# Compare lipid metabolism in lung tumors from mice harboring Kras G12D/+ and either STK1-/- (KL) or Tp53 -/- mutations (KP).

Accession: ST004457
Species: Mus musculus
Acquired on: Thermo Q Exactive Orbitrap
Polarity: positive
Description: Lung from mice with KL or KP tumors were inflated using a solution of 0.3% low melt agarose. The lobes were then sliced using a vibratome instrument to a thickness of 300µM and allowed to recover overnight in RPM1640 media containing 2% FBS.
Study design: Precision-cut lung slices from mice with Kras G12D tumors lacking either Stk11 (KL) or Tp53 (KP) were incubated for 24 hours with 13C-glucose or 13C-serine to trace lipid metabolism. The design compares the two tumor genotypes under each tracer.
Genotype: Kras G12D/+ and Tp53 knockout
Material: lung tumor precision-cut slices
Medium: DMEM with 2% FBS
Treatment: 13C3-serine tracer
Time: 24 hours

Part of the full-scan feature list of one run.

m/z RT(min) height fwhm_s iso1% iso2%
834.754 13.91 7.5e6 15 - -
872.770 13.93 3.5e8 15 62 21
880.734 13.93 7.7e6 15 61 -
648.629 13.94 6.0e7 6 - -
649.632 13.94 4.0e7 6 - -
650.635 13.94 2.9e7 6 28 6
616.602 13.94 9.9e6 12 41 -
634.613 13.94 9.8e6 12 43 10
834.679 13.97 1.9e7 6 65 31
593.598 13.97 1.2e7 6 44 10
632.634 13.98 1.0e7 5 53 27
812.698 13.99 1.8e8 5 58 33
794.687 13.99 6.0e7 5 56 30
646.577 14.01 1.3e7 5 51 10
803.701 14.02 1.2e7 5 66 40
918.694 14.02 1.2e7 6 63 20
799.749 14.02 9.3e6 19 54 22
631.603 14.02 1.7e7 5 39 9
596.566 14.02 1.6e7 6 38 9
681.618 14.03 7.6e6 6 44 -
838.712 14.04 1.9e7 6 56 20
1630.392 14.08 1.9e7 5 111 77
815.700 14.09 1.3e9 8 56 22
837.681 14.09 3.0e7 10 52 21
841.715 14.15 1.6e8 10 56 17
622.613 14.16 8.4e7 6 44 18
604.602 14.16 8.4e7 6 48 18
716.634 14.18 7.9e6 16 - -
655.672 14.20 3.6e7 6 47 10
537.524 14.20 2.0e7 5 - -
555.534 14.20 1.7e7 5 41 9
637.662 14.21 3.0e7 6 46 11
648.629 14.23 3.9e8 7 49 15
630.618 14.23 3.5e8 7 47 14
1296.251 14.23 1.0e7 5 92 54
670.610 14.24 2.8e7 7 40 16
1318.232 14.24 9.5e6 5 86 48
802.632 14.28 9.4e6 8 51 18
814.713 14.29 2.8e7 6 - -
816.718 14.30 1.7e7 6 55 13
614.572 14.31 4.0e7 5 42 8
925.796 14.32 1.2e8 16 58 19
922.786 14.32 9.6e7 18 70 26
579.535 14.32 6.6e7 6 41 6
766.692 14.32 4.4e7 18 54 15
881.827 14.32 3.2e7 21 57 23
878.817 14.32 2.8e7 20 63 23
844.679 14.32 2.0e7 15 51 14
666.618 14.35 4.1e7 15 49 -
537.524 14.37 4.9e7 6 37 8
555.535 14.37 3.4e7 6 37 7
572.561 14.37 2.3e7 6 40 7
840.707 14.39 4.5e7 12 - -
817.715 14.46 1.2e8 8 70 58
674.644 14.46 5.7e7 6 48 13
656.634 14.46 4.1e7 7 49 14
625.632 14.46 2.7e7 6 - -
918.695 14.46 7.9e6 8 60 -
624.629 14.47 3.6e7 6 - -
626.635 14.47 2.7e7 6 38 6
640.587 14.49 2.7e7 7 44 10
605.550 14.50 2.6e7 6 45 9
852.647 14.50 2.3e7 7 52 20
668.655 14.52 2.4e7 6 48 12
829.715 14.54 3.8e7 9 51 18
843.730 14.54 1.5e7 12 66 44
598.577 14.54 1.4e7 7 36 7
581.550 14.54 1.3e7 7 38 8
563.539 14.54 1.3e7 7 42 8
650.644 14.56 9.7e7 7 - -
651.648 14.56 6.7e7 7 - -
652.651 14.56 4.8e7 7 31 6
636.629 14.60 4.2e7 6 45 14
646.577 14.60 1.1e7 6 46 -
618.618 14.61 3.8e7 6 50 15
894.695 14.61 2.6e7 8 60 -
972.801 14.61 1.1e7 40 68 27
672.592 14.62 1.0e7 6 44 9
870.694 14.66 2.3e7 23 - -
920.710 14.66 9.4e6 10 61 -
871.698 14.69 1.2e7 12 30 8
662.644 14.69 7.9e6 7 - -
896.711 14.74 7.9e6 12 - -
902.798 14.75 5.3e7 19 33 7
903.740 14.75 1.8e7 17 64 -
898.785 14.78 3.8e8 19 - -
901.794 14.78 1.0e8 21 - -
860.770 14.79 1.3e7 20 - -
677.663 14.80 8.4e6 6 - -
899.785 14.82 2.8e8 26 - -
822.720 14.82 1.7e7 6 65 -
862.710 14.82 1.4e7 7 - -
676.660 14.82 1.1e7 6 - -
980.278 14.82 9.3e6 6 90 72
863.780 14.82 7.7e6 23 54 -
861.773 14.82 7.5e6 21 - -
840.728 14.83 6.0e7 7 60 23
940.738 14.85 1.3e7 11 62 -
863.714 14.85 8.0e6 7 - -
816.707 14.87 4.6e7 13 - -
825.764 14.88 8.8e7 20 54 18
824.761 14.88 1.6e7 20 - -
1423.964 14.91 8.7e6 7 87 39
1440.990 14.92 8.9e6 8 80 43
896.770 14.93 1.3e8 16 65 -
900.787 14.93 1.3e8 28 - -
638.644 14.96 7.5e6 7 - -
866.723 15.01 2.2e7 20 56 -
843.731 15.02 1.6e8 9 57 21
792.707 15.02 1.0e8 14 55 15
672.626 15.08 2.1e7 7 46 23
1322.264 15.08 8.4e6 5 107 85
650.644 15.09 4.3e8 7 53 25
632.634 15.09 4.1e8 7 52 24
1300.282 15.11 1.4e7 6 101 80
676.660 15.18 7.9e7 7 50 15
599.503 15.18 2.2e7 7 41 9
658.649 15.19 6.3e7 6 51 13
830.663 15.19 2.0e7 8 57 18
1467.006 15.19 1.7e7 7 88 43
846.694 15.19 1.7e7 10 53 15
1449.980 15.19 1.4e7 8 98 42
822.755 15.24 8.2e7 16 57 -
842.723 15.32 2.8e7 25 - -
642.603 15.32 8.7e6 6 43 12
607.566 15.32 1.5e7 6 43 8
873.714 15.32 1.0e7 16 - -
916.738 15.34 2.7e7 11 66 22
872.710 15.35 1.8e7 15 - -
951.811 15.35 1.2e7 44 - -
902.799 15.36 2.4e7 19 35 -
952.814 15.38 7.8e6 44 - -
565.555 15.39 1.6e7 7 42 -
583.566 15.39 1.3e7 7 39 8
600.592 15.40 1.1e7 7 40 9
942.754 15.44 1.1e7 13 66 -
785.739 15.48 3.7e7 12 54 14
652.660 15.49 1.2e8 7 - -
654.666 15.49 1.1e8 7 40 8
653.663 15.49 1.0e8 7 - -
678.675 15.59 1.3e7 7 - -
820.729 15.59 1.2e7 22 - -
679.679 15.59 9.8e6 6 - -
680.682 15.59 8.7e6 6 33 7
818.723 15.61 6.4e7 24 57 -
1054.297 15.61 8.5e6 6 102 91
892.738 15.63 6.7e7 16 64 20
664.660 15.65 1.9e7 7 55 17
646.649 15.65 1.7e7 7 49 17
922.726 15.66 1.1e7 10 61 16
885.810 15.66 8.4e6 31 - -
692.633 15.68 9.6e6 18 - -
884.807 15.70 1.2e7 34 - -
880.735 15.71 1.6e7 21 54 17
972.801 15.71 1.0e7 21 - -
975.811 15.73 1.2e7 22 - -
948.801 15.74 1.6e7 44 - -
973.804 15.74 8.0e6 23 - -
898.725 15.76 7.7e6 13 55 -
599.503 15.79 1.0e7 10 40 -
1469.021 15.80 1.5e7 9 81 42
1451.995 15.80 1.3e7 9 80 38
875.780 15.81 3.3e8 19 55 18
872.770 15.81 2.9e8 20 60 23
877.725 15.81 1.2e7 24 - -
601.519 15.81 8.7e6 9 - -
976.814 15.81 8.1e6 20 51 -
878.789 15.84 1.3e7 20 34 33
922.785 15.85 1.1e8 25 66 33
925.796 15.92 1.1e8 23 56 20
928.832 15.93 1.9e7 22 - -
842.723 15.94 2.5e7 13 - -
929.836 16.00 1.3e7 23 49 -
942.754 16.06 2.0e7 23 69 -
886.785 16.06 7.8e6 45 64 23
850.777 16.14 8.3e7 20 - -
868.738 16.14 6.8e7 17 59 19
854.789 16.14 1.6e7 19 - -
727.565 16.14 8.3e6 7 62 14
858.802 16.14 8.0e6 17 - -
744.592 16.14 7.6e6 7 59 17
856.734 16.17 1.5e7 21 61 16
859.806 16.17 1.2e7 17 80 108
848.770 16.18 3.9e8 20 60 -
851.780 16.18 3.9e8 19 53 16
853.725 16.18 1.5e7 21 59 -
863.819 16.18 1.1e7 18 - -
855.792 16.18 8.7e6 17 - -
857.799 16.18 8.5e6 18 - -
678.675 16.22 1.0e8 8 53 16
660.665 16.22 8.6e7 8 52 16
636.665 16.32 1.1e7 7 43 10
928.775 16.33 1.5e7 15 - -
918.754 16.37 5.9e7 24 69 23
992.770 16.37 2.6e7 12 71 -
929.778 16.37 9.4e6 15 33 -
907.842 16.38 1.8e7 24 55 34
905.835 16.38 1.1e7 25 - -
874.726 16.39 8.5e6 13 53 -
584.561 16.42 2.2e7 7 38 7
844.739 16.43 1.2e8 14 58 18
942.754 16.43 3.8e7 11 67 22
904.832 16.43 1.8e7 25 - -
601.519 16.49 8.9e6 10 43 -
910.822 16.49 1.3e7 29 - -
806.723 16.49 8.9e6 25 51 17
953.818 16.49 8.3e6 27 - -
952.814 16.56 2.2e7 24 - -
911.825 16.56 9.0e6 28 42 -
1128.316 16.56 8.8e6 7 106 107
768.707 16.57 1.3e8 12 51 13
901.795 16.59 2.5e8 21 58 18
906.750 16.59 1.5e7 21 53 -
899.789 16.64 1.4e8 24 - -
898.786 16.67 2.2e8 23 - -
900.792 16.67 5.5e7 24 - -
968.770 16.67 4.5e7 20 - -
972.801 16.67 3.9e7 16 69 30
975.811 16.67 2.8e7 17 61 21
903.741 16.67 1.2e7 24 61 -
969.773 16.69 3.2e7 19 37 -
896.761 16.71 1.0e7 27 - -
894.754 16.72 5.5e7 27 - -
680.691 16.74 1.1e7 8 - -
681.695 16.74 1.1e7 8 - -
682.698 16.74 9.6e6 8 35 10
880.718 16.75 1.1e7 12 61 21
841.801 16.85 9.5e6 17 - -
944.770 17.00 7.3e7 31 68 22
879.740 17.00 2.5e7 21 - -
882.750 17.00 1.2e7 24 - -
880.804 17.00 1.1e7 22 - -
874.786 17.05 5.7e8 21 62 22
877.795 17.05 2.8e8 21 55 17
880.743 17.05 1.4e7 21 36 -
794.723 17.14 1.9e8 25 55 16
905.778 17.14 1.2e7 23 - -
718.649 17.14 1.1e7 19 57 -
904.775 17.18 1.7e7 24 - -
868.739 17.24 2.8e8 14 62 -
873.694 17.25 1.8e7 15 60 -
894.754 17.31 8.2e7 15 63 20
929.818 17.42 1.1e7 27 - -
974.817 17.42 8.2e6 30 - -
933.858 17.43 7.8e6 30 - -
930.848 17.46 1.0e7 30 - -
924.801 17.47 5.6e7 28 66 25
927.811 17.47 5.2e7 27 61 -
948.801 17.54 7.8e7 17 65 26
951.811 17.54 3.6e7 19 - -
872.761 17.58 1.1e7 45 - -
920.770 17.62 8.3e7 14 66 21
900.801 17.65 5.1e7 14 67 24
820.739 17.65 3.4e7 13 59 -
903.811 17.65 1.4e7 15 52 -
844.739 17.68 4.8e7 12 61 18
968.770 17.68 4.0e7 12 69 27
790.560 17.98 1.4e7 16 - -
812.544 17.99 8.3e6 16 56 -
791.562 18.00 8.0e6 15 29 26
